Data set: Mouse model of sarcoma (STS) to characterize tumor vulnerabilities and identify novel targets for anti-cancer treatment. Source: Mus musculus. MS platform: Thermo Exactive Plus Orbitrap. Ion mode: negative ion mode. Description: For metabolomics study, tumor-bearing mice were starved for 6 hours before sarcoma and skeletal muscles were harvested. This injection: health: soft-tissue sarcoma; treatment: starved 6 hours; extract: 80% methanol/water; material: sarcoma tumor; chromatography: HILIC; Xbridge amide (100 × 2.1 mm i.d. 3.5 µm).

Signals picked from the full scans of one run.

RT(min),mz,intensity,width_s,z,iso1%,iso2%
7.99,188.104,1.7e5,7,-,-,-
7.99,353.204,1.4e5,5,-,-,-
7.99,243.029,5.6e4,9,-,-,-
7.99,183.018,5.5e4,9,-,-,-
7.99,495.091,3.7e4,5,-,-,-
7.99,251.079,2.5e4,6,-,-,-
8.01,388.149,1.9e5,6,-,-,-
8.01,202.012,1.5e5,6,-,-,-
8.01,299.097,1.3e5,6,-,-,-
8.01,145.098,1.2e5,9,-,-,-
8.01,471.151,1.2e5,6,-,-,-
8.01,308.063,9.8e4,5,-,-,-
8.01,640.142,9.6e4,5,-,-,-
8.01,471.185,8.7e4,6,-,-,-
8.01,145.081,8.1e4,4,-,-,-
8.01,288.060,7.9e4,5,-,-,-
8.01,434.119,3.1e4,7,-,-,-
8.01,158.127,2.4e4,28,-,-,-
8.01,389.168,2.3e4,8,-,-,-
8.01,482.961,2.1e4,7,-,-,-
8.01,240.000,2.0e4,26,-,-,-
8.03,237.989,3.2e5,11,-,-,-
8.03,383.115,2.3e5,8,1,16,-
8.03,223.994,2.2e5,7,-,-,-
8.03,186.038,1.3e5,7,-,-,-
8.03,334.008,1.1e5,5,-,-,-
8.03,231.060,9.2e4,6,-,-,-
8.03,259.971,9.0e4,14,-,-,-
8.03,474.079,8.6e4,6,-,-,-
8.03,148.062,6.3e4,6,-,-,-
8.03,152.996,5.9e4,8,-,-,-
8.03,219.978,5.9e4,10,-,-,-
8.03,258.070,5.7e4,5,-,-,-
8.03,481.091,4.6e4,6,-,-,-
8.03,262.024,4.4e4,7,-,-,-
8.03,296.052,4.3e4,5,-,-,-
8.03,202.003,3.9e4,7,-,-,-
8.03,267.037,3.2e4,7,-,-,-
8.03,488.059,3.1e4,16,-,-,-
8.03,239.968,2.8e4,6,-,-,-
